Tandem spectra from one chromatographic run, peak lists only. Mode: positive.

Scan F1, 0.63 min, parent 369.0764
(70.0638,77)
(116.9962,47)
(128.9822,56)
(133.0055,82)
(135.0022,999)
(136.0799,63)
(144.1019,48)
(146.0590,98)
(153.0123,46)
(179.0289,95)
(187.0174,85)
(205.0282,209)
(207.0237,852)
(210.0803,164)
(219.0138,74)
(248.0249,53)

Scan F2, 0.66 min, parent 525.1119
(128.9861,41)
(135.0012,66)
(173.0112,169)
(191.0220,53)
(201.0060,84)
(207.0233,245)
(219.0168,999)
(220.0199,84)
(237.0270,84)
(245.0342,62)
(263.0416,95)
(273.0273,95)
(291.0377,332)
(363.0596,88)

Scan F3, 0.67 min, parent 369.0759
(133.0071,66)
(135.0021,999)
(136.0039,53)
(179.0273,75)
(205.0267,132)
(207.0235,768)
(208.0248,51)
(209.0273,52)
(210.0777,197)
(248.0255,124)

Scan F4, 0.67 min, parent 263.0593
(84.0784,96)
(100.9899,157)
(116.9622,82)
(118.9397,63)
(128.9843,257)
(132.9783,41)
(136.0476,45)
(143.9954,83)
(144.9573,164)
(146.9954,49)
(149.9396,54)
(155.0320,42)
(164.9978,51)
(173.0118,664)
(174.9901,127)
(185.0403,120)
(190.9630,112)
(191.0232,84)
(197.1298,110)
(201.0073,213)
(219.0172,999)
(223.0096,58)
(261.1269,56)

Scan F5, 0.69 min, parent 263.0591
(98.9813,57)
(105.0278,41)
(110.9719,56)
(116.9625,78)
(128.9845,296)
(130.0889,43)
(143.9940,57)
(144.9560,327)
(145.0160,70)
(146.9986,74)
(154.9989,113)
(173.0112,733)
(174.0155,114)
(177.0033,53)
(181.0971,64)
(185.0430,201)
(187.1476,46)
(190.9603,57)
(201.0061,210)
(219.0174,999)
(220.0271,56)
(223.0056,53)
(229.9864,42)
(261.1317,70)

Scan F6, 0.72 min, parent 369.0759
(97.0248,43)
(116.9956,43)
(126.0918,48)
(135.0021,999)
(136.0051,41)
(136.0714,125)
(147.1181,58)
(153.9913,45)
(159.1089,44)
(173.0041,56)
(177.0389,67)
(179.0302,99)
(182.8995,47)
(205.0284,221)
(207.0228,599)
(215.0511,49)
(219.0168,47)
(225.0499,41)
(244.1544,40)
(248.0201,106)
(279.0581,44)
(299.9831,43)

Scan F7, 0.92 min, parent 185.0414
(84.9578,94)
(97.9675,999)
(98.9689,134)
(100.9298,91)
(112.9549,53)
(126.9688,45)
(128.9364,90)
(136.0764,63)
(138.9632,43)
(141.9586,216)
(143.9961,50)

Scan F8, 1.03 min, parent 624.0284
(540.0058,117)
(622.0288,999)

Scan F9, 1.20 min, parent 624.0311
(540.0046,109)
(622.0286,999)

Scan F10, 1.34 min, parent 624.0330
(540.0052,118)
(622.0291,999)

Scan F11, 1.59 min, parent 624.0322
(540.0052,101)
(622.0289,999)

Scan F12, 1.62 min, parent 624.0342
(477.9883,42)
(540.0028,122)
(622.0293,999)

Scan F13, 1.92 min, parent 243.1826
(81.0686,49)
(84.0790,180)
(85.0292,65)
(86.0951,220)
(97.9880,104)
(102.0900,999)
(113.9616,133)
(115.0050,62)
(115.9774,294)
(123.1175,395)
(126.9807,62)
(128.0169,68)
(135.0137,72)
(141.9665,121)
(143.9960,247)
(147.9703,73)
(159.9692,247)
(177.0770,52)
(178.9819,79)
(195.0708,115)
(199.1196,52)
(201.1218,57)
(214.9635,55)

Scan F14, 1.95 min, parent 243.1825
(81.0684,60)
(84.0799,105)
(95.0831,45)
(102.0902,999)
(103.0934,56)
(115.9790,60)
(123.1150,274)
(128.1057,73)

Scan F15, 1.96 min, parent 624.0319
(540.0067,109)
(622.0299,999)

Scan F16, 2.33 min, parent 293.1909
(84.0791,56)
(102.0905,555)
(123.1149,329)
(128.1056,41)
(145.0480,250)
(162.0775,52)
(175.1193,44)
(193.1380,343)
(202.1073,999)
(203.1090,85)
(215.1410,59)
(228.1228,73)
(257.0629,42)

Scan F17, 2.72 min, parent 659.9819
(120.9760,71)
(147.0737,75)
(184.1702,65)
(199.0753,74)
(203.0733,69)
(217.1190,142)
(244.1269,87)
(267.1803,74)
(314.1745,74)
(319.1941,87)
(339.0985,75)
(355.0544,72)
(382.2190,74)
(392.2306,65)
(420.1138,75)
(463.2249,78)
(485.1248,80)
(501.8678,74)
(513.0593,74)
(525.7740,78)
(545.1086,66)
(550.2742,74)
(551.2378,74)
(556.2687,208)
(577.2995,84)
(596.3174,157)
(639.3043,95)
(657.3231,999)

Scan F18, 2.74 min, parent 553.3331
(84.0804,79)
(125.0712,47)
(183.1508,256)
(184.1059,67)
(195.0760,119)
(212.1020,304)
(229.1545,999)
(230.1575,101)
(264.1369,91)
(281.1667,49)
(309.1440,196)
(310.1586,41)
(314.1723,76)
(325.1863,385)
(326.1763,133)
(343.1962,134)
(377.2170,48)
(440.2511,230)
(536.3076,67)
(553.3349,532)

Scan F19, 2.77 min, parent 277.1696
(70.0635,999)
(84.0784,87)
(86.0945,850)
(116.0898,97)
(120.0797,123)
(126.0865,94)
(138.0323,87)
(149.0579,96)
(151.9452,87)
(153.1389,96)
(157.1084,121)
(163.9644,102)
(167.0815,403)
(168.0836,209)
(173.0018,131)
(175.0821,112)
(183.1468,526)
(195.0758,547)
(196.0598,225)
(212.1021,924)
(220.1463,138)
(229.1544,372)
(239.1378,141)
(242.0439,120)
(244.1287,120)
(263.1387,178)
(267.1366,91)
(274.1685,183)

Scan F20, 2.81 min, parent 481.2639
(84.0798,55)
(96.0782,50)
(104.1039,59)
(129.0987,77)
(136.0742,999)
(159.1121,228)
(160.1159,94)
(184.0702,62)
(188.1054,135)
(211.9023,66)
(215.1378,119)
(226.8128,55)
(235.1503,67)
(239.0430,55)
(261.1167,60)
(268.1565,56)
(281.1393,59)
(292.0847,53)
(295.1648,108)
(322.2057,60)
(330.8729,55)
(334.1724,94)
(345.8311,59)
(382.2098,52)
(391.2052,67)
(406.1250,56)
(429.1397,103)
(478.2051,50)

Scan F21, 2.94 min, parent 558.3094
(70.0632,80)
(90.0527,72)
(169.1315,125)
(173.1276,999)
(189.1224,56)
(197.1268,154)
(201.1237,619)
(245.1347,48)
(270.1787,46)
(286.1774,229)
(326.2078,43)
(341.2186,44)
(344.1778,51)
(357.2129,92)
(453.9287,132)
(462.9179,64)
(463.9183,60)
(496.2667,93)
(512.7638,53)
(515.2925,51)
(519.2971,52)
(528.6319,94)
(528.9631,51)
(545.2787,47)
(553.2596,48)
(558.3040,281)

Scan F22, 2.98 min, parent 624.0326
(477.9891,40)
(540.0053,104)
(622.0294,999)

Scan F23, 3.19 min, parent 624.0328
(477.9893,42)
(540.0059,109)
(622.0290,999)

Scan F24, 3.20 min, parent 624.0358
(540.0045,119)
(622.0291,999)

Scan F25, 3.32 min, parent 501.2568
(70.0635,45)
(133.0595,51)
(155.0822,47)
(213.0862,98)
(230.1123,999)
(233.1284,42)
(337.2229,50)
(365.2219,82)

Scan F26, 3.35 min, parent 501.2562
(70.0637,89)
(213.0866,112)
(230.1129,999)
(231.1179,92)
(261.1217,107)
(321.2081,45)
(330.1647,41)
(337.2252,72)
(365.2208,100)
(408.1913,82)

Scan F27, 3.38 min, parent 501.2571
(70.0666,44)
(120.0782,48)
(183.1458,45)
(213.0870,139)
(230.1119,999)
(231.1158,146)
(253.1411,44)
(261.1205,49)
(318.1506,44)
(337.2233,207)
(338.2309,44)
(385.1591,45)
(408.1960,66)

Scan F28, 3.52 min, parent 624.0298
(477.9881,41)
(540.0056,104)
(622.0281,999)

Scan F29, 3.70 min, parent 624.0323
(477.9874,45)
(540.0051,103)
(622.0291,999)

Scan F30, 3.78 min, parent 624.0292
(540.0045,107)
(622.0295,999)

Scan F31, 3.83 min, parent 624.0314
(477.9872,47)
(540.0062,119)
(622.0288,999)

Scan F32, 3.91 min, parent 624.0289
(477.9879,45)
(540.0056,100)
(622.0284,999)

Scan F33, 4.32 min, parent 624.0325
(477.9867,47)
(540.0062,113)
(622.0281,999)

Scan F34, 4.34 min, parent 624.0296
(477.9884,44)
(540.0062,108)
(622.0289,999)

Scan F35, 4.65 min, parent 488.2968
(118.9896,56)
(135.1163,55)
(159.0750,66)
(184.0724,110)
(225.8823,75)
(238.1801,62)
(245.1313,56)
(246.8976,56)
(254.0055,68)
(271.1759,49)
(278.0286,49)
(283.1844,65)
(321.8470,85)
(334.1543,58)
(347.6957,93)
(360.8479,59)
(381.9668,65)
(390.8760,59)
(393.9853,59)
(413.2671,124)
(425.0588,65)
(441.2726,65)
(453.2476,62)
(470.2803,178)
(488.2977,999)

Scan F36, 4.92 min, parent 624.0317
(540.0046,107)
(622.0295,999)

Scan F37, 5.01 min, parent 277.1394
(88.0764,133)
(99.0232,45)
(106.0846,117)
(126.9881,52)
(135.9282,46)
(145.1026,75)
(161.9908,40)
(165.9052,41)
(178.0777,49)
(185.0734,47)
(198.9337,76)
(210.0938,47)
(230.2476,78)
(256.2631,306)
(274.2720,999)

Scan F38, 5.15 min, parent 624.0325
(477.9870,45)
(540.0027,125)
(622.0289,999)

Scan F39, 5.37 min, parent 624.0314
(540.0072,110)
(558.0150,41)
(622.0294,999)

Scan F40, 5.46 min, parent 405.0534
(150.0476,43)
(185.0412,235)
(188.0372,58)
(216.0086,39)
(219.0032,341)
(221.0017,61)
(228.1307,40)
(250.9782,85)
(261.0679,85)
(263.0784,67)
(295.0345,47)
(296.0456,84)
(298.0363,47)
(319.1918,45)
(328.0142,935)
(330.0108,356)
(331.0170,64)
(405.0540,999)

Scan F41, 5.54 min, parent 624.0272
(477.9891,50)
(540.0063,101)
(622.0289,999)

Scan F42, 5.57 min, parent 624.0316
(540.0059,105)
(622.0295,999)

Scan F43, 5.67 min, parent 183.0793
(77.0372,999)
(78.0434,115)
(93.0670,62)
(98.9633,58)
(105.0322,659)
(124.0776,61)
(128.9344,50)
(130.0770,59)

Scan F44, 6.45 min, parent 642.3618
(106.0648,57)
(108.0790,51)
(122.0593,106)
(140.0722,96)
(152.0696,197)
(188.0917,336)
(206.1013,68)
(220.0360,113)
(268.0520,41)
(276.0570,53)
(313.2740,86)
(339.2886,999)
(340.2921,369)
(460.2471,42)
(540.3093,174)
(558.3187,279)
(588.3333,62)
(606.3437,60)

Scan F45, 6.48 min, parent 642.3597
(97.0994,66)
(122.0577,111)
(123.0563,69)
(129.0665,60)
(140.0694,112)
(152.0780,82)
(184.0695,135)
(188.0905,447)
(220.0363,92)
(272.8966,111)
(281.1606,58)
(308.2869,62)
(334.8365,58)
(339.2858,999)
(370.1923,56)
(431.1773,139)
(437.2034,95)
(492.2435,90)
(498.2648,157)
(518.3019,92)
(540.3196,116)
(541.3104,63)
(547.1060,94)
(558.3217,201)
(572.1725,89)
(606.3342,68)
(607.3412,62)
(640.4863,55)

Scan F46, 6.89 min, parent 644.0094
(106.0625,135)
(122.0571,85)
(140.0675,122)
(152.0700,185)
(188.0901,341)
(196.1717,57)
(203.0061,54)
(282.1227,71)
(286.9884,285)
(294.0712,101)
(318.0705,59)
(333.2512,71)
(340.1809,55)
(341.3052,999)
(350.2451,54)
(361.1044,55)
(382.8812,53)
(455.1862,54)
(463.2155,309)
(465.2274,74)
(469.1631,61)
(542.3237,162)
(544.1646,54)
(560.3319,433)
(590.3464,98)
(608.3607,90)
(627.3788,65)
(644.0071,147)

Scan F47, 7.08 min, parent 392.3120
(67.0525,127)
(83.0840,80)
(104.0110,64)
(121.1060,57)
(124.9983,133)
(141.0878,69)
(151.9374,62)
(166.0614,73)
(178.1617,62)
(181.0245,70)
(184.0733,508)
(203.0710,55)
(207.0308,102)
(223.1648,66)
(237.1416,61)
(238.0737,61)
(250.1760,98)
(252.1144,68)
(261.0940,68)
(264.1961,61)
(271.9309,61)
(288.2005,68)
(290.2100,112)
(295.1959,65)
(308.2226,98)
(315.2362,80)
(333.1679,72)
(392.3127,999)

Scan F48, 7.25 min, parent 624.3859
(477.9909,50)
(483.3677,195)
(540.0060,135)
(558.0164,42)
(622.0289,999)

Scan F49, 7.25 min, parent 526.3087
(104.1056,101)
(124.9996,41)
(167.9803,57)
(184.0724,999)
(198.9736,84)
(341.3045,612)
(437.2056,74)
(465.2357,209)
(524.3682,101)

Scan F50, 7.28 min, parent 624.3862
(477.9895,47)
(540.0064,111)
(622.0295,999)

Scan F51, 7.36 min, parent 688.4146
(71.0703,50)
(104.1060,86)
(146.9822,317)
(161.1363,46)
(184.0723,999)
(214.0647,50)
(227.1249,96)
(249.1119,68)
(324.1444,48)
(340.1552,51)
(341.3072,67)
(373.1136,59)
(388.2817,130)
(411.2306,44)
(459.2130,44)
(483.3671,112)
(487.2834,74)
(505.3507,867)
(507.3562,160)
(534.1457,43)
(546.3489,183)
(561.3858,44)
(572.8536,46)
(602.9048,46)
(610.7883,42)
(629.3453,668)
(638.8267,55)
(688.4191,574)

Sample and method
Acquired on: impact
Medium: SCFM1 with 0.5% porcine gastric mucin
Time: 72 h
Run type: medium control
Study: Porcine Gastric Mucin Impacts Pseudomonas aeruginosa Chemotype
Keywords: mucin, porcine gastric mucin, artificial sputum medium, ASM
MassIVE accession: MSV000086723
